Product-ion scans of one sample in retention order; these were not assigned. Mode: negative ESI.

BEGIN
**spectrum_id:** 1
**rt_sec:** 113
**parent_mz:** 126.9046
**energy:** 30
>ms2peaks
126.9050 1000
END

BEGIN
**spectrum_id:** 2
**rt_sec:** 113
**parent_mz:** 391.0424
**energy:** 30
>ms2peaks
197.6118 400
201.0155 685
216.9911 1000
END

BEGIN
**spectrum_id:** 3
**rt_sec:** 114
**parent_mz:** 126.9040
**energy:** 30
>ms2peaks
126.9045 1000
END

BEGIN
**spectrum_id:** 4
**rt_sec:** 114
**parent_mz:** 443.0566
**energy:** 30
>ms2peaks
148.9100 235
179.0354 431
191.0560 337
201.0153 605
250.9186 294
262.9380 254
280.9524 1000
375.0707 602
END

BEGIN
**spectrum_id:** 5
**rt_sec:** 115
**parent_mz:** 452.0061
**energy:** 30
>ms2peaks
113.6116 339
164.6951 344
275.9767 1000
387.9962 794
END

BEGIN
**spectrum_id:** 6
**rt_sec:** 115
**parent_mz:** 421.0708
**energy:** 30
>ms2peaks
134.0353 82
135.0442 114
157.0263 164
179.0341 317
201.0159 1000
375.0703 989
END

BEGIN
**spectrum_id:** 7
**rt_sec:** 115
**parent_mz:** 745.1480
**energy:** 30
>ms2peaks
375.0704 1000
391.0432 400
END

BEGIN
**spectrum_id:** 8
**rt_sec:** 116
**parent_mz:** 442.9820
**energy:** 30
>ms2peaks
201.0164 547
224.9389 322
250.9209 478
280.9515 1000
375.0688 758
END

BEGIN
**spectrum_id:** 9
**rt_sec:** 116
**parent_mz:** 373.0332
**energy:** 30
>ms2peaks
219.0291 1000
233.0446 560
END

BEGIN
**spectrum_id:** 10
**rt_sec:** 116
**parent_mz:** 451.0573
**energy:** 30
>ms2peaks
135.0430 633
191.0545 1000
END

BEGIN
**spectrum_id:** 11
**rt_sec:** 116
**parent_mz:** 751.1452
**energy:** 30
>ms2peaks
375.0693 1000
END

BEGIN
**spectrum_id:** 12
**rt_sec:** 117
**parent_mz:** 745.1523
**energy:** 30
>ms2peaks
375.0706 1000
375.3813 96
391.0417 370
END

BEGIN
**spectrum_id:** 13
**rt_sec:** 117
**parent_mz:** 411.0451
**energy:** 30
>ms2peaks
157.0238 251
179.0334 384
201.0163 1000
203.0040 107
375.0711 899
END

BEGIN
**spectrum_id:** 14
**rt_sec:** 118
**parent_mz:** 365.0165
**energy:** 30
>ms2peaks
108.0205 351
109.0293 819
119.0505 272
153.0195 1000
210.9917 802
END

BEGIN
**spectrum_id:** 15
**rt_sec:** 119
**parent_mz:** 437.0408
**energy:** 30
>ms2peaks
161.0227 818
179.0346 732
201.0160 781
391.0663 1000
END

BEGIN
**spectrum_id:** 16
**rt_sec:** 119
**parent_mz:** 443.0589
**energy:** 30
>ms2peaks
179.0364 367
201.0163 1000
222.9294 320
280.9510 588
291.0020 223
375.0685 745
END

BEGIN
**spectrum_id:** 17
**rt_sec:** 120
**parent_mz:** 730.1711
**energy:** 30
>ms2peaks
375.0693 764
376.0743 1000
END

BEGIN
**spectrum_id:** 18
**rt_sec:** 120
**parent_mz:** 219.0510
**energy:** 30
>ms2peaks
170.2962 1000
END

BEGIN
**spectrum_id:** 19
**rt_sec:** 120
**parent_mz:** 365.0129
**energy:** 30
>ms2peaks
109.0290 477
120.9955 335
150.9724 120
153.0201 1000
210.9917 838
END

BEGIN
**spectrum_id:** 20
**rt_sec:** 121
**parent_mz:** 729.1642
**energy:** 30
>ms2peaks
375.0694 1000
END

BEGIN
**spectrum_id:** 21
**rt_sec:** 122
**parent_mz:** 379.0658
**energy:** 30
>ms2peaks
173.0439 1000
END

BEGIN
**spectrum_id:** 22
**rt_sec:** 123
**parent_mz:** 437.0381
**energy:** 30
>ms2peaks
179.0365 184
201.0179 244
216.9889 222
391.0650 1000
END

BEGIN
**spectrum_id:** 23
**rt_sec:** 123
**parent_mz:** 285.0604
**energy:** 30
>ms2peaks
108.0207 1000
109.0307 151
152.0100 450
END

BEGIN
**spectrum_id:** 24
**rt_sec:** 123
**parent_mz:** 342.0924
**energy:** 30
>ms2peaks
162.0265 1000
END

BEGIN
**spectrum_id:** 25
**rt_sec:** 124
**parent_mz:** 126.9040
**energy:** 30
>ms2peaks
126.9043 1000
END

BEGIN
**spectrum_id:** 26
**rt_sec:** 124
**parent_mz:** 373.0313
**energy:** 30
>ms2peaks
134.9749 192
149.0603 1000
183.6046 241
END

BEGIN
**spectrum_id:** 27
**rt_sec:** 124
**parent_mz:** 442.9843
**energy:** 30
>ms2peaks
201.0188 950
280.9510 1000
375.0641 629
END

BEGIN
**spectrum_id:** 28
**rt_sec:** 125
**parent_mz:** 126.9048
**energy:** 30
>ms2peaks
126.9056 1000
END

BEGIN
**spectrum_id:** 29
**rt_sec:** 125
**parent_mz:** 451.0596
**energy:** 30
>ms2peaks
179.7149 446
191.0548 1000
414.6119 329
END

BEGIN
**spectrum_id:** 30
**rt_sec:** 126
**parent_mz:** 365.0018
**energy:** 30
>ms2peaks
108.0211 720
109.0296 680
119.0478 230
153.0194 1000
210.9912 575
END

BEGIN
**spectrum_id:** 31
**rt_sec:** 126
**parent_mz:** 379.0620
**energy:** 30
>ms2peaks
173.0454 1000
END

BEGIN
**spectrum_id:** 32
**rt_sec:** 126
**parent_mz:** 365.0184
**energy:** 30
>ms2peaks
108.0222 385
109.0295 212
120.9952 583
153.0196 1000
210.9924 853
END

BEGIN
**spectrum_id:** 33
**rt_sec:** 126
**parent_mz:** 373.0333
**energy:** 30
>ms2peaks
149.0601 1000
END

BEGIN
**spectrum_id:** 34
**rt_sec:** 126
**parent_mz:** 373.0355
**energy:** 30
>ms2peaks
149.0583 1000
193.0448 428
END

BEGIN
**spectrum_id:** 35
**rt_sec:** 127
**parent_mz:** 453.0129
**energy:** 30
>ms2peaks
135.0448 621
407.0074 1000
END

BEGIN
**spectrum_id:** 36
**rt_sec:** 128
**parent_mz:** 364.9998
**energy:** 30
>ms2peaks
109.0289 679
119.0500 346
153.0197 1000
210.9901 425
END

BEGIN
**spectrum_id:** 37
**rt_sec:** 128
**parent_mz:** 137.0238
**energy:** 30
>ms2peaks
108.0212 1000
END

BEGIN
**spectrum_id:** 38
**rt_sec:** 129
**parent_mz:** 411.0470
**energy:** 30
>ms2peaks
135.0436 929
173.0456 534
179.0352 605
191.0559 321
201.0174 1000
END

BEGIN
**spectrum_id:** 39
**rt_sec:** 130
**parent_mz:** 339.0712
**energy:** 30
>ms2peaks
177.0196 1000
END

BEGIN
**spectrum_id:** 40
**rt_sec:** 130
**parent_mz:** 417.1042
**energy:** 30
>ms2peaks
152.0128 1000
END

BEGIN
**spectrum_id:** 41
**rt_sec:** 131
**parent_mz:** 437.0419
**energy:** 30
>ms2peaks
179.0335 394
201.0150 715
207.0528 320
391.0650 1000
END

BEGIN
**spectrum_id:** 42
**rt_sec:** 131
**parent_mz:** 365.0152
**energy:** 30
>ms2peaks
119.0491 850
210.9909 1000
END

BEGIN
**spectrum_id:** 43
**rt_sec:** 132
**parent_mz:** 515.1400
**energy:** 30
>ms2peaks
191.0569 1000
END

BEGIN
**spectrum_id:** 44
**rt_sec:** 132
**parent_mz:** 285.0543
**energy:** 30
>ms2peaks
108.0209 1000
109.0295 270
119.0498 384
152.0109 220
END

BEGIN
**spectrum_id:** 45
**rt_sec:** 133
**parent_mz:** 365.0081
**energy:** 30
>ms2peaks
109.2288 340
120.9965 1000
210.9912 649
END

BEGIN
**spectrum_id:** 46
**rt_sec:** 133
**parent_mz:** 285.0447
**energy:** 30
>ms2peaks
108.0213 1000
119.0495 522
152.0106 487
END

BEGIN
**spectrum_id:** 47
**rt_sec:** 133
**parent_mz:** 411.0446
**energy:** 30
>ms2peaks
173.0449 666
201.0156 1000
END

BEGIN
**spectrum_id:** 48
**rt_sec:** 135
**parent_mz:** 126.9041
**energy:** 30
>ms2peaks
126.9041 1000
END

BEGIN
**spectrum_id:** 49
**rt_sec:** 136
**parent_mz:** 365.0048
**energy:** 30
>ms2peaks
210.9921 1000
END

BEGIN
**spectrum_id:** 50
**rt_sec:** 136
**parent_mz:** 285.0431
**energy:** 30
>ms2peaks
108.0203 1000
119.0502 522
120.9949 440
END

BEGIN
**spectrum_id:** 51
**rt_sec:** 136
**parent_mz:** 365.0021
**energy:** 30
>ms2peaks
109.0287 642
119.0491 750
120.9961 1000
210.9911 769
END

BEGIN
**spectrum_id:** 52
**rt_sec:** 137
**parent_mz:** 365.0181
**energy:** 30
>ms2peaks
109.0271 776
120.9945 1000
210.9914 715
END

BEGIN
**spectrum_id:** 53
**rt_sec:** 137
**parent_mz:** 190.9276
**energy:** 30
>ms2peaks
102.9483 1000
END

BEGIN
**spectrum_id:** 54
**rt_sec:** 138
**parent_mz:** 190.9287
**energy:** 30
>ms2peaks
103.0595 1000
END

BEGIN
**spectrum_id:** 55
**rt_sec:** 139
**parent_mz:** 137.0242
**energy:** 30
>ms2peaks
108.0234 1000
END

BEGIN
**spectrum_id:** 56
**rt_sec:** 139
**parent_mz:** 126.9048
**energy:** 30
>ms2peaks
126.9048 1000
END

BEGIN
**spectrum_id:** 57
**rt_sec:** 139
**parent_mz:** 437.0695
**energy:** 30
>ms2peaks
179.0326 222
201.0156 432
391.0636 1000
END

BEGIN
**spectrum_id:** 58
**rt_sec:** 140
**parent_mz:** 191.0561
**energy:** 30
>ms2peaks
137.2392 1000
END

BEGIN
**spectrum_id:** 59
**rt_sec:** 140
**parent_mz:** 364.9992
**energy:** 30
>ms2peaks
119.0498 360
120.9959 1000
153.0178 336
END

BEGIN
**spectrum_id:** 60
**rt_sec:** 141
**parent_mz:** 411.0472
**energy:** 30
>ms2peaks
201.0164 1000
END

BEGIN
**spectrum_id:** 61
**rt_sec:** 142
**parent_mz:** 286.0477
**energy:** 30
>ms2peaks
120.0530 1000
END

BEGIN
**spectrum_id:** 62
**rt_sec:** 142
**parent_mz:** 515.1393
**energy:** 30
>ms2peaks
191.0566 1000
END

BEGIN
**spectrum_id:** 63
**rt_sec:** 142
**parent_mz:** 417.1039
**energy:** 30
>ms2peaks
152.0120 1000
END

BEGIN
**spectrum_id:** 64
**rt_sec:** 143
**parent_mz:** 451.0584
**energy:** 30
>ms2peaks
107.6021 451
173.0490 1000
END

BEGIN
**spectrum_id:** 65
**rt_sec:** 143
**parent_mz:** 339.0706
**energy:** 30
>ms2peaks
177.0190 1000
END

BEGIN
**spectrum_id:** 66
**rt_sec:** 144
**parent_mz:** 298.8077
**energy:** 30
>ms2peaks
126.9041 1000
137.0233 349
END

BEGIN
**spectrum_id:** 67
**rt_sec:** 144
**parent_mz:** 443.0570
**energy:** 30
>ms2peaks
201.0159 1000
END

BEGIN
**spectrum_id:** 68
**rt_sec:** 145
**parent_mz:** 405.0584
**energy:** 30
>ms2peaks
207.0496 1000
END

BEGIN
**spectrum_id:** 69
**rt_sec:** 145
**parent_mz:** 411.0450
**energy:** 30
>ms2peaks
135.0442 385
191.0544 461
201.0177 1000
END

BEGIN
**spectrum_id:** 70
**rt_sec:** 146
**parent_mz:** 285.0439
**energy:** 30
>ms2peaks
119.0497 1000
120.9958 513
END

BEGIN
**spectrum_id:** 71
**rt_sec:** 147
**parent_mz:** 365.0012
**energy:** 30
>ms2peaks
153.0177 1000
END

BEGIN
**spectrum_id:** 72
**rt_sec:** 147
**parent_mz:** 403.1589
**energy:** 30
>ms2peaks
179.1132 1000
END

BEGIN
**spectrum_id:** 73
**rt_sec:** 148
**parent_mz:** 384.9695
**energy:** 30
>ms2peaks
191.0541 1000
END

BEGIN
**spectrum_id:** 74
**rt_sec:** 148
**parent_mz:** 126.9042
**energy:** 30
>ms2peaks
126.9040 1000
END

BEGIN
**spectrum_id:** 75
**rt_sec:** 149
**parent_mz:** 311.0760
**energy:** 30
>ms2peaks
137.0239 516
173.0428 1000
END

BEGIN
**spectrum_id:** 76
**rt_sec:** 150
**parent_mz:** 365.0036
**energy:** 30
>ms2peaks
120.9968 1000
END

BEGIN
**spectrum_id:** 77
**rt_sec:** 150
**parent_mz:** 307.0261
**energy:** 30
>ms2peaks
142.9798 1000
END

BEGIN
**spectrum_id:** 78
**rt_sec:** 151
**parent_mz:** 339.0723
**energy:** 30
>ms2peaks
177.0184 1000
END

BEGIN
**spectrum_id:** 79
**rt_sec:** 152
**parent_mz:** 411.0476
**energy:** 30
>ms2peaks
173.0455 556
179.0345 731
201.0145 1000
END

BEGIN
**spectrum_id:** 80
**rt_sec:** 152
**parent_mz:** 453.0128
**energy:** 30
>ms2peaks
232.9531 1000
END

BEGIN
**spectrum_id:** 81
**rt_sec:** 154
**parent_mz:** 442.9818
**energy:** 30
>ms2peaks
201.0161 1000
END

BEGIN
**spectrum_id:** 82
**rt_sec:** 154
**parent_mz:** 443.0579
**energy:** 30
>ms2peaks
201.0183 1000
END

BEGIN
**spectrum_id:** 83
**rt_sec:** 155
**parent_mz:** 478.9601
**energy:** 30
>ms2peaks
436.7637 1000
END

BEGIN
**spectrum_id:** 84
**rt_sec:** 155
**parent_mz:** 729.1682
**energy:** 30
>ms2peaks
375.0703 1000
END

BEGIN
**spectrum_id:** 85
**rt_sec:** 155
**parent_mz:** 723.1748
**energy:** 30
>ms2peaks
207.0509 930
318.6821 221
353.0844 1000
END

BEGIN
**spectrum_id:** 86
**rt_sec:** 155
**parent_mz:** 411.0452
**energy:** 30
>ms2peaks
135.0424 200
173.0416 329
201.0167 1000
375.0737 280
END

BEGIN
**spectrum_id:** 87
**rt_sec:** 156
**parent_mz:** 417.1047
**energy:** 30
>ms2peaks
152.0099 1000
END

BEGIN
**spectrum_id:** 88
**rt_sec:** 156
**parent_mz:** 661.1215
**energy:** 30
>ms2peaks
375.0666 1000
END

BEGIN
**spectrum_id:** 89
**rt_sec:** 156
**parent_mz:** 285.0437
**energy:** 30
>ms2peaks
119.0499 1000
120.7581 35
120.9964 227
END

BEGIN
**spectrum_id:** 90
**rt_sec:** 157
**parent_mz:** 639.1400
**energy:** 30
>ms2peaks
120.9958 1000
173.0432 503
191.0570 548
END

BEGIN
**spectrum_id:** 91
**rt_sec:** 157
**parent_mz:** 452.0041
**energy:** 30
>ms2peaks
204.3951 1000
END

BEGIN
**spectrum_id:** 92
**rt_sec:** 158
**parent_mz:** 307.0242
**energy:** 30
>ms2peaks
119.0507 1000
END

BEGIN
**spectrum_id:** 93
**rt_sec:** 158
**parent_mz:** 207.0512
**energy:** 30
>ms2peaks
108.0199 1000
END

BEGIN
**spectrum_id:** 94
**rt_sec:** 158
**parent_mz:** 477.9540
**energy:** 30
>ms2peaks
125.8720 1000
250.8151 259
END

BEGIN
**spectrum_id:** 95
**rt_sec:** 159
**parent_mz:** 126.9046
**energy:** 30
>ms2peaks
126.9053 1000
END

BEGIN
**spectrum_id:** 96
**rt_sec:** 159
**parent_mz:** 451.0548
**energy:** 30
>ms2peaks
191.0561 1000
END

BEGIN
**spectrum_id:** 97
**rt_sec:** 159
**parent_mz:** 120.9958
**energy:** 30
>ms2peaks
120.4282 1000
END

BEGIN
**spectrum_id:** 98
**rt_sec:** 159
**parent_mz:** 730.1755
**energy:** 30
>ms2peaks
234.7651 368
375.0703 1000
376.0738 719
END

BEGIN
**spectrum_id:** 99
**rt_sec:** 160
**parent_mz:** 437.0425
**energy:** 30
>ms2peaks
135.0445 202
167.7995 104
179.0360 424
201.0182 150
391.0440 173
391.0635 1000
END

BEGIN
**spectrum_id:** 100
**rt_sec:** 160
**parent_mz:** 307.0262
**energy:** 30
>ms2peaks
119.0505 1000
END

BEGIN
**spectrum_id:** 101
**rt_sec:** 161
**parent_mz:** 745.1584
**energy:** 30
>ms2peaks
375.0697 443
391.0663 1000
END

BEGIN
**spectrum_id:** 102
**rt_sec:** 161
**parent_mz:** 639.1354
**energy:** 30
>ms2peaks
120.9959 1000
173.0467 248
191.0552 325
END

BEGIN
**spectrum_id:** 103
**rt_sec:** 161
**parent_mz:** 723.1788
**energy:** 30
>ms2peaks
191.0546 377
207.0508 1000
353.0882 378
635.3906 80
END

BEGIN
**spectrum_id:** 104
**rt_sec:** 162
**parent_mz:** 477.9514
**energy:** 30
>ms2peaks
125.8738 1000
285.8905 556
END

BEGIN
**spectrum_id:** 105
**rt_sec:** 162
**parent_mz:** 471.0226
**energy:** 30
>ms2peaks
116.9268 1000
304.9753 311
314.9677 242
END

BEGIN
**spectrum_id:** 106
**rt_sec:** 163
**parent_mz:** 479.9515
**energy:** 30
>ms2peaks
127.8692 1000
END

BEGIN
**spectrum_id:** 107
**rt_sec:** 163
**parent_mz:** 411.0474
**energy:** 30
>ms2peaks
135.0467 474
157.0255 305
161.0231 373
173.0448 596
179.0350 1000
191.0553 510
201.0172 587
375.0696 702
END

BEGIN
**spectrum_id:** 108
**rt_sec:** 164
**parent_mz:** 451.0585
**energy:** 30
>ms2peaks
191.0535 1000
END

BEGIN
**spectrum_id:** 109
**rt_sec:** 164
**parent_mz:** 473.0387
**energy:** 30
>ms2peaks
173.0449 698
179.0332 666
190.9756 367
191.0562 1000
END

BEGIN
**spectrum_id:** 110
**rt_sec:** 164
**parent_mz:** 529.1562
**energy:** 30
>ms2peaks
115.0377 139
175.0621 1000
END

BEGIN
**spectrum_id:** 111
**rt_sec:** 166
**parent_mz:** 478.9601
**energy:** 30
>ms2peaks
280.9506 1000
END

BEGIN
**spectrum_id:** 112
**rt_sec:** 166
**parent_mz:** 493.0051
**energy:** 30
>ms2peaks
116.9267 1000
END

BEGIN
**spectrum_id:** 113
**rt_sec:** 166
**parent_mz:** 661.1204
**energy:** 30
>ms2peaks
142.9763 141
307.0266 1000
375.0715 270
END

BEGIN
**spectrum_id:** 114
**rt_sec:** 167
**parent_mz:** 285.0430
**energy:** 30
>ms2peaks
119.0497 1000
120.9967 183
END

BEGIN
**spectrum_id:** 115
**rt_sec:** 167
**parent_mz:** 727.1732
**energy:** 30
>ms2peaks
191.0558 1000
674.2683 203
END

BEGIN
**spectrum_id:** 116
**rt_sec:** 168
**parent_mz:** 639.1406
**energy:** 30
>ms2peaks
120.9955 1000
173.0454 616
179.0354 374
191.0556 289
353.0866 545
END

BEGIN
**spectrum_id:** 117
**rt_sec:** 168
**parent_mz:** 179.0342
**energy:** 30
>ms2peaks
121.7160 1000
END

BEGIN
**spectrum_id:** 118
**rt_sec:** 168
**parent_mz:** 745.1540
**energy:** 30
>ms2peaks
375.0659 278
391.0422 493
391.0649 1000
391.5014 102
END

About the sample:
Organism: Ipomoea batatas
Mass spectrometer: Shimadzu LCMS-9030
Sample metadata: method: reversed-phase C18, negative mode, Shimadzu LCMS-9030 qTOF; strain: Atacama; material: leaves; extract: 80% methanol; number: 1; sample source: leaves Biological Replication
Data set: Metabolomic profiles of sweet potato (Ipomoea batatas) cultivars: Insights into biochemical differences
